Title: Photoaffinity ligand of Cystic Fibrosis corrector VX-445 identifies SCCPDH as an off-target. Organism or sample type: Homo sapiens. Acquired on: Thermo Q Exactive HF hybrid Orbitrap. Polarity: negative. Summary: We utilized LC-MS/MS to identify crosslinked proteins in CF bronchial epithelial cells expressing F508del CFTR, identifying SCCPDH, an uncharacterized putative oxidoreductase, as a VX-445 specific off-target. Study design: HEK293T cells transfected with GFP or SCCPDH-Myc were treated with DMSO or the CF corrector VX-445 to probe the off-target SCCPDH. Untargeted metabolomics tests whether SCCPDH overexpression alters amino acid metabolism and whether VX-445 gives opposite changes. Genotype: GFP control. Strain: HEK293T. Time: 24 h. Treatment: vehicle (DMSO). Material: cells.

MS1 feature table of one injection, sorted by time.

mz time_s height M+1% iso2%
220.988 440 3.2e4 - -
188.981 440 3.1e4 - -
230.043 440 2.9e4 - -
304.984 440 2.8e4 - -
299.016 440 2.6e4 - -
129.936 440 2.2e4 - -
327.079 440 8.7e4 - -
400.131 440 5.5e4 - -
327.005 440 3.4e4 - -
267.010 440 3.3e4 - -
152.996 440 3.2e4 - -
155.975 440 2.7e4 - -
383.015 440 2.6e4 - -
319.002 440 2.5e4 - -
260.095 440 7.3e4 - -
304.079 440 7.0e4 - -
412.087 440 3.6e4 - -
337.034 440 3.2e4 - -
286.026 440 2.4e4 - -
351.009 441 3.3e4 - -
317.007 441 2.7e4 - -
180.989 441 2.4e4 - -
223.000 441 2.4e4 - -
173.093 441 1.4e5 - -
291.007 441 4.2e4 - -
341.004 441 3.9e4 - -
114.933 441 3.5e4 - -
339.008 441 2.5e4 - -
144.991 441 4.1e4 - -
177.033 441 3.7e4 - -
301.102 441 2.9e4 - -
209.004 441 2.9e4 - -
226.995 441 2.9e4 - -
142.050 442 4.1e4 - -
146.987 442 3.0e4 - -
128.996 442 2.9e4 - -
336.993 442 2.3e4 - -
903.466 442 5.7e4 103 -
116.071 442 3.3e4 - -
203.103 442 2.9e4 - -
194.988 442 2.4e4 - -
323.084 443 2.3e4 - -
358.136 443 1.5e5 14 -
182.043 443 2.3e4 - -
368.999 443 2.7e4 - -
302.073 444 8.1e4 - -
239.077 444 4.2e4 - -
349.013 444 2.4e4 - -
275.054 444 1.6e5 9 30
186.038 444 1.7e5 - -
100.933 445 2.0e5 - -
390.871 445 2.8e4 - -
170.990 445 2.3e5 - -
232.935 445 2.4e4 - -
292.000 445 2.2e4 - -
243.099 445 1.5e5 - -
260.958 445 1.0e5 - -
232.932 445 5.8e4 - -
105.019 445 3.7e4 - -
147.029 445 2.3e4 - -
135.029 446 1.5e5 - -
94.995 446 4.2e4 - -
229.937 446 2.7e4 - -
112.040 446 4.1e4 - -
219.955 446 3.9e4 - -
194.905 446 3.0e4 - -
187.941 446 1.3e5 - -
138.984 446 1.2e5 - -
115.003 446 6.1e4 - -
134.017 446 4.2e4 - -
190.017 446 3.3e4 - -
191.019 446 3.2e4 - -
127.000 446 3.0e4 - -
250.982 446 2.2e4 - -
156.947 447 2.7e4 - -
252.994 447 2.3e4 - -
321.049 447 5.3e4 13 -
347.075 448 3.4e4 - -
364.027 448 2.5e4 - -
448.006 448 2.2e4 - -
110.024 448 3.3e4 - -
174.955 448 6.9e4 - -
372.974 448 2.7e4 - -
134.894 448 5.0e4 - -
374.094 448 3.5e4 - -
410.032 449 4.6e4 - -
240.051 449 5.6e4 14 -
138.984 449 1.0e5 - -
419.988 449 3.3e4 23 -
100.933 451 1.8e5 - -
418.980 451 2.3e4 - -
663.116 451 2.5e4 - -
194.012 452 2.7e4 - -
91.030 452 2.4e4 - -
290.088 453 3.5e4 - -
229.083 456 2.7e4 - -
211.001 456 2.3e4 - -
146.965 459 4.6e4 - -
145.061 461 2.3e5 - -
387.115 463 8.6e4 15 -
377.086 463 3.2e4 15 -
341.109 463 2.6e4 - -
100.933 463 1.9e5 - -
213.049 463 1.2e5 - -
230.039 463 3.7e4 - -
135.029 463 1.0e5 - -
404.105 463 4.3e4 15 -
487.178 464 9.6e4 17 -
265.021 464 4.3e4 - -
381.100 464 2.9e4 - -
203.020 464 2.5e4 - -
331.995 464 4.5e4 - -
481.164 464 3.9e4 16 -
313.113 464 2.0e5 12 -
337.042 464 2.5e4 - -
291.131 464 1.0e5 11 -
244.987 464 3.3e4 - -
164.038 464 2.8e4 - -
432.059 464 2.6e4 - -
636.182 464 2.6e4 - -
491.120 464 2.6e4 - -
493.120 464 2.2e4 - -
100.933 465 2.4e5 - -
109.040 465 6.2e4 - -
243.039 465 2.8e4 - -
285.990 465 2.6e4 - -
135.029 465 1.1e5 - -
106.041 465 6.1e4 - -
336.079 465 6.0e4 - -
101.072 465 5.1e4 - -
125.035 465 2.2e4 - -
112.985 465 2.2e5 - -
168.990 465 2.1e5 - -
182.986 465 3.6e4 - -
314.097 465 1.9e5 15 -
488.162 465 6.0e4 23 -
200.997 465 3.1e4 - -
292.115 465 2.9e4 - -
115.003 466 6.1e4 - -
147.065 466 5.4e4 - -
491.096 466 3.4e4 - -
201.088 466 3.2e4 - -
347.103 466 2.4e4 - -
348.035 466 3.1e4 - -
346.034 467 5.2e4 - -
232.932 467 3.3e4 - -
367.003 467 2.5e4 - -
84.045 467 2.5e4 - -
202.997 468 6.7e4 - -
185.006 468 5.2e4 - -
227.960 468 3.7e4 - -
399.010 468 2.6e4 - -
307.034 468 2.3e4 - -
337.063 468 2.3e5 - -
103.059 468 1.9e5 10 -
94.995 468 7.2e4 - -
321.066 468 6.5e4 - -
134.017 468 4.0e4 - -
331.055 468 2.9e4 - -
128.996 468 2.5e4 - -
511.079 468 2.2e4 - -
168.027 468 6.8e4 - -
103.053 468 2.6e4 - -
246.987 468 2.2e4 - -
249.019 468 2.2e4 - -
463.023 468 2.2e4 - -
266.005 468 9.0e4 - -
369.000 468 6.3e4 - -
244.023 468 5.9e4 - -
220.987 468 4.0e4 - -
153.000 468 3.8e4 - -
287.987 468 3.1e4 - -
334.997 468 2.3e4 - -
495.029 468 2.1e4 - -
118.050 469 1.6e5 - -
147.042 469 1.1e5 - -
515.046 469 3.4e4 - -
317.007 469 3.4e4 - -
405.017 469 3.2e4 - -
452.171 469 3.1e4 - -
240.051 469 2.7e4 - -
316.084 469 7.8e4 - -
331.046 469 5.3e4 - -
381.019 469 2.7e4 - -
465.018 469 2.6e4 - -
145.611 469 2.3e4 - -
171.006 469 2.3e4 - -
246.974 469 2.2e4 - -
187.941 469 7.1e4 - -
420.199 469 4.7e4 - -
285.000 469 4.6e4 - -
390.870 469 2.6e4 - -
347.018 469 1.1e5 13 58
129.018 469 6.9e4 - -
433.012 469 2.6e4 - -
372.996 469 2.4e4 - -
118.050 470 2.1e5 - -
183.970 470 2.0e5 - -
168.027 470 8.6e4 - -
214.033 470 4.4e4 - -
371.001 470 4.2e4 - -
267.010 470 3.9e4 - -
299.016 470 3.1e4 - -
231.931 470 2.4e5 - -
293.099 470 1.4e5 12 -
170.990 470 1.1e5 - -
252.994 470 4.3e4 - -
506.098 470 4.3e4 - -
484.116 470 4.0e4 - -
165.959 470 3.4e4 - -
184.970 470 2.5e4 - -
78.959 470 2.2e5 - -
106.040 470 2.1e5 - -
346.010 470 1.2e5 - -
316.044 470 9.9e4 14 -
246.971 470 4.3e4 - -
343.995 470 3.7e4 28 -
351.014 470 3.5e4 - -
511.079 470 2.5e4 - -
331.022 470 2.5e4 - -
111.008 470 2.2e4 - -
191.019 470 1.5e5 - -
235.003 470 4.6e4 - -
217.013 470 2.9e4 - -
100.933 471 2.3e5 - -
201.981 471 6.5e4 - -
338.066 471 4.1e4 - -
315.069 471 3.1e4 - -
483.009 471 2.3e4 - -
516.053 471 2.2e4 - -
116.928 471 2.1e5 - -
118.917 471 4.2e4 - -
359.045 471 3.7e4 - -
435.040 471 3.0e4 - -
74.025 471 4.5e4 - -
268.916 472 4.5e4 - -
414.078 472 5.5e4 - -
188.981 472 3.5e4 - -
344.968 472 4.2e4 - -
247.047 472 3.8e4 - -
146.078 472 3.0e4 - -
437.023 472 2.5e4 - -
286.974 473 9.8e4 - -
415.041 473 2.5e4 - -
100.933 473 2.0e5 - -
338.026 473 6.3e4 - -
96.970 474 2.3e5 - -
231.023 474 3.0e4 - -
243.027 474 2.4e4 - -
403.149 476 4.1e4 - -
217.083 477 3.8e4 - -
113.035 477 5.0e4 - -
242.080 478 2.0e5 - -
213.017 478 3.5e4 - -
370.089 478 2.9e4 - -
106.040 478 5.7e4 - -
199.033 478 3.0e4 - -
195.008 480 9.1e4 - -
88.040 480 2.2e4 - -
115.920 481 8.5e4 - -
359.169 482 2.2e4 - -
91.030 483 2.7e4 - -
146.965 485 5.4e4 - -
134.894 485 2.4e4 - -
192.928 485 2.2e4 - -
383.115 486 4.7e4 16 -
134.864 486 2.7e4 - -
131.082 487 1.2e5 5 -
174.088 487 8.9e4 - -
207.931 487 2.2e4 - -
132.867 489 4.7e4 - -
203.067 489 2.7e4 - -
238.994 490 5.3e4 - -
365.002 490 3.2e4 - -
282.036 491 2.2e4 - -
343.020 491 1.4e5 8 -
78.959 491 1.5e5 - -
138.984 491 1.0e5 - -
386.063 491 4.9e4 - -
270.932 492 8.5e4 10 -
173.010 492 2.3e4 - -
500.073 492 4.6e4 - -
78.959 493 1.2e5 - -
521.133 493 1.2e5 19 6
138.984 493 1.5e5 - -
228.996 493 2.9e4 - -
191.019 494 1.4e5 - -
481.013 494 2.2e4 - -
306.068 495 1.0e5 - -
306.060 495 3.2e4 - -
306.063 495 5.1e4 - -
920.247 495 4.6e4 65 -
686.143 495 4.0e4 - -
309.076 495 1.0e5 - -
325.991 495 3.1e4 - -
334.997 495 3.0e4 - -
399.010 495 3.0e4 - -
267.010 496 4.4e4 - -
138.984 496 2.1e5 - -
106.040 496 9.7e4 - -
317.007 496 4.3e4 - -
232.932 496 3.1e4 - -
480.095 496 2.2e4 - -
614.165 497 2.1e5 - -
361.996 497 3.3e4 - -
474.059 497 3.2e4 - -
367.003 497 3.2e4 - -
363.029 497 2.3e4 - -
406.002 497 2.3e5 13 7
272.089 497 2.2e5 13 -
615.155 497 8.1e4 - -
187.941 497 6.6e4 - -
476.075 497 5.3e4 19 -
447.004 497 5.0e4 - -
254.078 497 3.0e4 - -
354.994 497 2.8e4 - -
152.996 497 2.6e4 - -
307.075 497 1.5e5 - -
100.933 497 1.4e5 - -
288.066 497 5.0e4 - -
942.228 497 2.8e4 47 -
384.994 497 2.7e4 - -
249.019 497 2.4e4 - -
278.993 497 2.3e4 - -
635.144 498 1.4e5 24 -
76.521 498 1.1e5 - -
76.521 498 6.2e4 - -
349.013 498 3.4e4 - -
615.168 498 2.7e4 - -
404.053 498 1.0e5 - -
202.997 498 6.9e4 - -
173.926 498 2.4e4 - -
311.000 498 2.4e4 - -
431.016 498 2.3e4 - -
487.020 498 2.3e4 - -
278.981 498 1.2e5 - -
125.024 498 4.6e4 - -
261.003 498 3.6e4 - -
131.045 498 2.9e4 - -
141.019 498 2.9e4 - -
463.022 498 2.7e4 - -
657.126 498 2.7e4 - -
351.070 499 1.0e5 - -
666.073 499 5.9e4 48 -
700.158 499 5.5e4 23 -
168.981 499 4.9e4 - -
654.144 499 4.4e4 - -
390.029 499 3.3e4 - -
93.009 499 3.1e4 - -
343.006 499 3.0e4 - -
111.008 499 2.8e4 - -
330.054 499 2.6e4 - -
162.048 499 2.4e4 - -
289.012 499 2.2e4 - -
87.009 499 9.6e4 - -
168.990 499 7.9e4 - -
235.003 499 5.5e4 - -
299.016 499 3.9e4 - -
101.024 499 3.3e4 - -
291.049 499 3.0e4 - -
390.870 499 2.7e4 - -
293.009 499 2.2e4 - -
249.055 499 1.1e5 11 -
167.997 499 8.1e4 - -
359.996 499 5.4e4 - -
166.974 499 4.8e4 - -
252.994 499 3.9e4 - -
185.006 499 3.6e4 - -
381.019 499 2.9e4 - -
689.063 499 2.6e4 - -
173.010 499 2.6e4 - -
302.991 499 2.4e4 - -
344.032 499 2.3e4 - -
653.141 499 1.8e5 - -
302.052 499 1.0e5 - -
374.114 499 6.0e4 - -
220.988 499 4.7e4 - -
285.001 499 4.3e4 - -
211.006 499 3.5e4 - -
159.077 499 3.3e4 - -
675.123 499 3.0e4 - -
120.993 499 2.9e4 - -
331.022 499 2.7e4 - -
358.988 499 2.4e4 - -
426.036 499 2.4e4 - -
100.933 500 1.5e5 - -
321.066 500 5.2e4 - -
277.973 500 4.3e4 - -
110.984 500 3.4e4 - -
153.000 500 9.1e4 - -
367.105 500 8.2e4 18 -
145.061 500 5.8e4 - -
273.979 500 4.1e4 - -
308.998 500 3.8e4 - -
188.981 500 3.2e4 - -
395.068 500 2.9e4 - -
201.001 500 2.7e4 - -
499.004 500 2.4e4 - -
598.247 500 2.3e4 - -
697.105 500 2.3e4 - -
